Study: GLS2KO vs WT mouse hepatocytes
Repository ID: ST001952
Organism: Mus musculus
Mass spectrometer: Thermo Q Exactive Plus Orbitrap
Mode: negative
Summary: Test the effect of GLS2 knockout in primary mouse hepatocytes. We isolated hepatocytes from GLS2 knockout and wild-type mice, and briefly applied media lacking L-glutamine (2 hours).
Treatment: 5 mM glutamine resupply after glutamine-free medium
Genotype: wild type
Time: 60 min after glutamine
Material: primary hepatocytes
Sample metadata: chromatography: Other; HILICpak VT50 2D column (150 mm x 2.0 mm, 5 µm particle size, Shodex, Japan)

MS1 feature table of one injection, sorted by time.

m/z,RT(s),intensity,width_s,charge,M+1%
127.6023,832,8.4e4,6,-,-
100.9612,832,5.4e4,23,-,-
126.9248,835,1.3e5,9,-,-
127.0527,835,8.7e4,5,-,-
126.8590,835,7.8e4,4,-,-
126.8852,836,1.2e5,4,-,-
126.9253,838,1.5e5,7,-,-
116.0721,838,4.2e4,57,-,-
126.8853,839,1.2e5,12,-,-
159.0111,839,3.9e4,9,-,-
127.0524,839,1.3e5,9,-,-
126.9519,839,7.1e4,4,-,-
127.6026,841,8.3e4,10,-,-
98.8486,841,6.9e4,7,-,-
99.0498,841,6.2e4,8,-,-
74.9425,841,5.5e4,7,-,-
75.0752,841,4.9e4,7,-,-
371.2008,841,4.1e4,6,-,-
126.2138,842,8.2e4,19,-,-
193.0360,842,6.1e4,39,-,-
126.9524,844,8.7e4,7,-,-
127.6031,844,3.9e4,7,-,-
72.9933,845,9.0e4,10,-,-
126.9260,845,8.6e4,5,-,-
127.2548,845,5.0e4,18,-,-
126.5567,846,7.1e4,14,-,-
99.0498,846,5.2e4,10,-,-
74.9425,846,3.8e4,4,-,-
75.0752,846,3.7e4,10,-,-
126.9255,847,1.1e5,11,-,-
126.9516,848,7.6e4,7,-,-
98.8487,850,7.4e4,3,-,-
371.2013,850,3.7e4,3,-,-
101.0247,851,1.6e5,10,-,-
159.0111,851,5.4e4,5,1,19
127.6027,853,6.8e4,3,-,-
126.8591,853,3.9e4,5,-,-
126.9522,854,7.9e4,7,-,-
126.8586,857,6.7e4,5,-,-
72.9933,859,9.3e4,11,-,-
126.2142,859,6.3e4,11,-,-
100.9612,859,5.4e4,20,-,-
98.8488,859,5.2e4,4,-,-
145.0622,859,4.1e4,17,-,-
74.9426,859,3.9e4,4,-,-
126.2143,862,6.1e4,6,-,-
76.0125,863,9.3e4,8,-,-
126.9521,864,8.5e4,13,-,-
126.8846,866,7.2e4,13,-,-
126.9190,866,4.0e4,9,-,-
126.9258,867,1.0e5,15,-,-
126.8856,868,1.4e5,9,-,-
127.6023,868,8.0e4,12,-,-
126.2139,868,7.7e4,8,-,-
98.8487,868,6.2e4,9,-,-
74.9425,868,4.8e4,11,-,-
83.0254,869,2.5e5,32,-,-
116.9349,869,1.5e5,24,-,-
72.9933,869,1.0e5,9,-,-
126.8592,869,9.0e4,4,-,-
126.8756,869,4.9e4,13,-,-
126.5570,872,6.0e4,4,-,-
126.2140,873,6.1e4,4,-,-
127.2546,873,4.8e4,28,-,-
126.9251,874,1.4e5,14,-,-
100.9612,874,5.0e4,11,-,-
119.0354,874,1.0e5,39,-,-
99.0499,874,8.0e4,3,-,-
75.0753,874,5.6e4,5,-,-
372.6668,874,4.2e4,12,-,-
98.8493,874,4.2e4,4,-,-
126.7602,875,1.8e5,3,-,-
127.6031,877,4.2e4,9,-,-
72.9933,879,1.0e5,13,-,-
126.9264,879,5.3e4,9,-,-
126.8758,879,3.7e4,10,-,-
330.8685,881,4.4e4,73,-,-
98.8487,883,5.7e4,5,-,-
101.0247,885,1.9e5,52,-,-
126.2139,885,7.7e4,15,-,-
126.9271,885,4.4e4,3,-,-
74.0250,885,4.2e4,52,1,11
126.8586,886,9.4e4,10,-,-
145.0622,887,6.3e4,4,-,-
159.0111,887,6.1e4,4,1,10
100.9612,887,4.9e4,17,-,-
126.9197,887,4.5e4,12,-,-
126.8586,890,7.7e4,5,-,-
83.0253,892,2.4e5,39,-,-
127.0521,892,1.6e5,4,-,-
74.9424,892,6.2e4,6,-,-
75.0752,892,4.6e4,9,-,-
98.8486,893,6.0e4,9,-,-
126.9261,894,7.6e4,4,-,-
126.9251,894,1.3e5,3,-,-
126.8843,894,8.4e4,6,-,-
126.8592,894,6.6e4,5,-,-
142.9965,896,1.6e5,443,-,-
100.9612,896,4.6e4,8,-,-
127.2548,896,4.1e4,5,-,-
126.8854,897,1.7e5,5,-,-
126.9260,897,1.1e5,8,-,-
98.8491,897,6.6e4,5,-,-
74.9428,897,5.3e4,4,-,-
398.9089,897,4.4e4,37,-,-
371.2009,897,4.1e4,14,-,-
276.3292,897,3.7e4,15,-,-
126.9252,898,1.6e5,10,-,-
126.8869,899,6.9e4,6,-,-
126.5568,899,6.7e4,3,-,-
99.0498,900,6.6e4,4,-,-
372.6671,900,3.9e4,6,-,-
126.8854,903,1.2e5,6,-,-
126.8583,903,7.1e4,4,-,-
127.0519,905,2.2e5,4,-,-
126.8856,905,8.9e4,9,-,-
102.9571,905,6.1e4,9,-,-
126.8758,905,4.1e4,3,-,-
127.6032,906,4.2e4,7,-,-
100.9612,908,3.7e4,7,-,-
72.9933,911,7.4e4,6,-,-
127.6024,913,8.5e4,11,-,-
126.8590,913,6.8e4,6,-,-
126.9529,913,4.0e4,5,-,-
127.0511,914,2.5e5,8,-,-
126.9518,916,8.5e4,17,-,-
126.2138,916,8.3e4,5,-,-
126.8582,916,7.1e4,8,-,-
100.9611,918,4.2e4,16,-,-
126.7603,924,1.4e5,5,-,-
126.9270,924,4.6e4,5,-,-
254.8180,924,4.5e4,141,-,-
126.8846,925,1.1e5,5,-,-
159.0110,925,6.6e4,3,-,-
102.9571,926,2.1e5,5,-,-
184.8642,926,2.0e5,59,-,-
341.9235,926,1.9e5,107,1,6
126.8852,926,1.5e5,6,-,-
104.9542,926,7.4e4,3,-,-
186.8612,926,5.9e4,11,-,-
99.0498,926,5.8e4,10,-,-
113.1086,926,5.2e4,3,-,-
75.0753,926,5.2e4,8,-,-
112.8631,926,4.3e4,3,-,-
74.9425,926,4.1e4,10,-,-
145.0622,926,4.1e4,5,-,-
162.8822,926,4.1e4,5,-,-
114.9902,926,4.1e4,8,-,-
92.9283,926,3.8e4,5,-,-
277.2704,926,3.7e4,10,-,-
126.9248,927,1.2e5,7,-,-
76.0124,927,7.7e4,10,-,-
72.9933,927,7.3e4,16,-,-
69.0096,927,7.1e4,130,-,-
126.2140,927,6.8e4,17,-,-
116.0721,927,3.7e4,103,-,-
126.8861,928,1.3e5,3,-,-
126.8587,929,9.0e4,11,-,-
126.8753,929,4.1e4,3,-,-
126.8856,929,1.6e5,4,-,-
127.6025,929,6.8e4,10,-,-
126.2134,929,6.6e4,9,-,-
126.5567,929,6.5e4,10,-,-
186.0777,929,5.3e4,176,-,-
100.9612,929,4.8e4,30,-,-
126.9256,932,1.0e5,14,-,-
126.9520,934,8.0e4,14,-,-
127.2546,935,4.7e4,27,-,-
126.9257,935,9.7e4,8,-,-
126.8592,935,6.6e4,4,-,-
126.8857,936,7.5e4,8,-,-
126.2140,939,6.3e4,13,-,-
127.6026,941,6.8e4,15,-,-
72.9933,942,7.7e4,10,-,-
89.0054,942,6.4e4,205,-,-
98.8486,942,4.9e4,10,-,-
74.9427,942,3.9e4,5,-,-
126.9523,943,7.1e4,10,-,-
127.6019,945,5.2e4,4,-,-
127.2546,945,5.0e4,6,-,-
126.7588,946,1.4e5,3,-,-
126.7599,947,2.6e5,6,-,-
72.9933,950,6.5e4,4,-,-
98.8486,950,6.2e4,5,-,-
74.9424,950,5.5e4,5,-,-
276.3294,950,4.4e4,3,-,-
126.8586,952,8.0e4,8,-,-
127.6021,952,5.8e4,5,-,-
126.9351,952,4.2e4,3,-,-
127.2545,952,3.7e4,6,-,-
126.9515,954,6.4e4,4,-,-
83.0253,956,1.9e5,40,-,-
126.9251,956,1.4e5,3,-,-
76.0123,956,1.2e5,28,-,-
99.0498,956,5.3e4,9,-,-
75.0752,956,4.4e4,10,-,-
273.0387,956,3.9e4,33,-,-
101.0247,956,1.6e5,63,-,-
126.8856,956,1.2e5,5,-,-
72.9933,956,9.0e4,6,-,-
119.0354,956,8.0e4,84,-,-
117.0005,956,7.4e4,125,-,-
85.0046,956,6.6e4,16,-,-
101.0054,956,6.4e4,120,-,-
100.9612,956,4.1e4,31,-,-
74.9428,956,3.8e4,3,-,-
126.9519,957,7.2e4,10,-,-
127.0523,958,2.5e5,6,-,-
126.9255,959,1.6e5,10,-,-
126.8858,959,1.2e5,8,-,-
72.9933,960,8.3e4,7,-,-
126.8592,960,6.4e4,6,-,-
159.0111,960,4.0e4,3,-,-
99.0499,965,4.1e4,7,-,-
126.2138,968,6.2e4,15,-,-
127.6024,969,6.2e4,20,-,-
98.8491,969,4.1e4,9,-,-
74.9428,969,3.8e4,11,-,-
126.8591,970,6.8e4,6,-,-
75.0753,972,5.5e4,7,-,-
126.7601,974,2.6e5,4,-,-
98.8486,975,5.8e4,11,-,-
74.9424,975,5.8e4,6,-,-
276.3308,975,4.1e4,3,-,-
76.0124,977,8.9e4,5,-,-
72.9933,977,8.7e4,16,-,-
292.7741,980,1.8e5,76,-,-
170.0440,980,1.1e5,192,-,-
310.0530,980,9.6e4,160,-,-
126.5568,980,5.9e4,14,-,-
324.0948,980,5.1e4,30,-,-
378.0410,980,4.4e4,85,-,-
229.1200,980,4.3e4,112,-,-
83.0253,981,1.9e5,58,-,-
101.0247,981,1.7e5,61,-,-
126.9519,981,8.6e4,12,-,-
101.0054,981,5.6e4,65,-,-
74.0250,981,4.2e4,82,-,-
127.2545,981,3.9e4,11,-,-
126.2139,983,5.8e4,11,-,-
159.0111,983,7.2e4,4,-,-
126.8856,987,1.1e5,7,-,-
242.0653,988,2.3e5,283,-,-
126.9247,988,8.6e4,8,-,-
127.6030,988,4.5e4,5,-,-
126.9252,991,1.1e5,10,-,-
126.9522,991,7.3e4,15,-,-
126.9255,992,8.4e4,13,-,-
126.8852,993,9.4e4,4,-,-
126.8588,994,8.0e4,12,-,-
127.6023,994,7.5e4,17,-,-
98.8487,994,5.1e4,8,-,-
74.9428,994,4.2e4,6,-,-
104.9542,994,4.1e4,8,-,-
126.7587,998,1.9e5,5,-,-
126.2144,999,4.9e4,7,-,-
384.9369,999,4.8e4,70,-,-
316.9490,1000,9.1e4,97,-,-
126.8595,1000,4.5e4,7,-,-
126.8857,1000,4.7e4,4,-,-
126.9520,1001,7.1e4,7,-,-
211.8833,1006,1.0e5,409,-,-
142.9965,1007,1.9e5,118,1,5
127.6026,1007,5.2e4,6,-,-
74.9425,1007,5.1e4,9,-,-
126.5567,1007,5.1e4,3,-,-
127.2546,1007,4.5e4,4,-,-
100.9612,1007,4.2e4,32,-,-
75.0752,1007,3.7e4,10,-,-
168.0436,1008,1.6e5,32,1,5
127.6028,1010,4.0e4,6,-,-
224.9037,1011,2.6e5,75,1,2
248.9611,1012,1.8e5,124,1,4
116.9349,1012,1.1e5,27,-,-
128.9598,1012,9.1e4,177,-,-
126.9523,1012,6.9e4,4,-,-
187.1094,1012,6.3e4,158,-,-
264.8179,1012,5.4e4,59,-,-
126.7596,1014,2.7e5,5,-,-
126.2136,1014,5.2e4,6,-,-
126.5568,1016,5.5e4,4,-,-
126.9250,1017,1.4e5,6,-,-
126.8848,1017,1.0e5,8,-,-
69.0096,1017,6.1e4,70,-,-
371.9914,1017,4.4e4,6,-,-
304.0036,1018,1.1e5,7,1,9
126.8589,1018,7.2e4,11,-,-
145.0985,1018,4.4e4,18,-,-
385.9108,1018,3.7e4,6,-,-
365.0957,1020,3.9e4,16,-,-
317.9232,1021,1.2e5,13,-,-
508.9405,1021,4.5e4,11,-,-
486.9587,1023,8.8e4,10,-,-
204.0050,1023,3.8e4,7,-,-
146.0699,1023,3.7e4,9,-,-
126.7601,1024,1.7e5,5,-,-
126.9254,1025,1.4e5,11,-,-
126.8578,1025,5.4e4,11,-,-
126.8856,1026,1.4e5,4,-,-
127.6024,1026,1.1e5,9,-,-
299.9514,1026,4.7e4,11,-,-
341.9234,1027,2.0e5,12,-,-
506.0996,1027,1.9e5,34,-,-
355.9392,1027,5.4e4,12,-,-
550.0625,1027,5.2e4,8,-,-
328.9108,1027,4.4e4,7,-,-
126.9362,1027,3.7e4,6,-,-
345.9751,1027,2.7e5,41,-,-
103.0596,1027,1.5e5,6,-,-
126.8592,1027,1.2e5,9,-,-
158.0147,1027,1.1e5,9,-,-
370.9137,1027,9.7e4,16,-,-
97.3858,1027,9.0e4,3,-,-
464.9770,1027,7.6e4,10,-,-
121.0298,1027,6.8e4,12,-,-
344.9811,1027,5.4e4,8,-,-
360.0496,1027,4.4e4,18,-,-
375.0202,1027,4.2e4,8,-,-
227.9169,1027,3.7e4,7,-,-
126.8852,1028,1.6e5,13,-,-
146.0218,1028,8.1e4,6,-,-
126.9244,1028,7.3e4,7,-,-
146.0712,1028,6.0e4,10,-,-
254.8180,1028,5.1e4,10,-,-
146.2278,1029,1.2e5,8,-,-
226.8309,1032,7.7e4,42,-,-
146.0822,1033,4.2e4,9,-,-
89.0054,1033,4.1e4,9,-,-
100.0407,1033,3.8e4,7,-,-
126.8585,1035,1.7e5,19,-,-
126.5568,1035,1.4e5,6,-,-
98.8493,1035,1.1e5,7,-,-
534.1308,1035,7.3e4,7,-,-
127.2558,1035,6.6e4,7,-,-
100.9611,1035,5.6e4,22,-,-
215.0373,1035,4.8e4,3,-,-
158.9122,1035,4.0e4,20,-,-
100.9534,1036,2.6e5,33,-,-
126.9349,1036,7.3e4,13,-,-
544.0547,1036,3.9e4,4,-,-
126.8847,1038,1.1e5,5,-,-
126.7610,1038,5.0e4,8,-,-
91.0039,1040,2.2e5,14,-,-
146.0203,1040,8.1e4,16,-,-
697.1209,1040,5.4e4,8,-,-
97.3861,1040,3.7e4,7,-,-
126.8880,1040,3.7e4,12,-,-
512.1487,1042,8.0e4,39,-,-
100.8426,1042,1.0e5,17,-,-
101.9508,1042,9.8e4,12,-,-
127.8874,1042,9.3e4,19,-,-
371.2017,1042,5.0e4,4,-,-
160.9119,1042,3.7e4,7,-,-
145.1927,1044,1.2e5,19,-,-
146.9068,1044,1.1e5,12,-,-
146.4777,1044,7.7e4,19,-,-
99.0497,1045,2.3e5,10,-,-
127.6025,1045,1.6e5,22,-,-
126.5568,1045,1.4e5,17,-,-
145.6160,1045,9.3e4,27,-,-
101.0498,1045,7.5e4,11,-,-
128.1835,1045,6.9e4,6,-,-
102.1615,1045,6.7e4,11,-,-
85.0297,1045,3.7e4,7,-,-
365.0958,1045,3.7e4,7,-,-
146.0096,1046,4.7e4,18,-,-
529.0845,1046,4.2e4,9,-,-
127.2546,1047,1.1e5,16,-,-
331.0562,1047,2.4e5,17,1,16
338.0675,1047,1.9e5,41,1,6
126.9516,1047,1.8e5,8,-,-
126.2144,1047,1.1e5,9,-,-
484.1176,1047,9.7e4,13,-,-
145.1935,1047,8.8e4,3,-,-
98.9357,1047,7.4e4,7,-,-
126.8758,1047,7.1e4,21,-,-
316.0220,1047,7.1e4,13,-,-
98.9630,1047,6.7e4,7,-,-
719.1028,1047,5.7e4,3,-,-
544.0551,1047,4.2e4,6,-,-
556.1142,1047,4.2e4,4,-,-
311.9150,1047,4.1e4,14,-,-
103.0533,1047,4.1e4,10,-,-
280.0211,1048,8.2e4,22,-,-
129.0327,1048,4.0e4,11,-,-
98.9170,1048,3.7e4,22,-,-
146.0723,1049,8.2e4,7,-,-
129.0196,1050,1.6e5,25,-,-
100.9611,1050,5.6e4,56,-,-
384.9295,1050,4.1e4,4,-,-
343.1136,1051,2.2e5,49,-,-
528.0813,1051,1.9e5,35,-,-
127.6027,1051,1.6e5,8,-,-
146.0712,1051,1.6e5,8,-,-
145.9885,1051,1.5e5,16,-,-
353.0382,1051,1.1e5,44,-,-
121.0299,1051,9.1e4,23,-,-
69.0096,1051,6.0e4,25,-,-
191.0201,1051,5.5e4,3,-,-
146.0829,1051,5.5e4,18,-,-
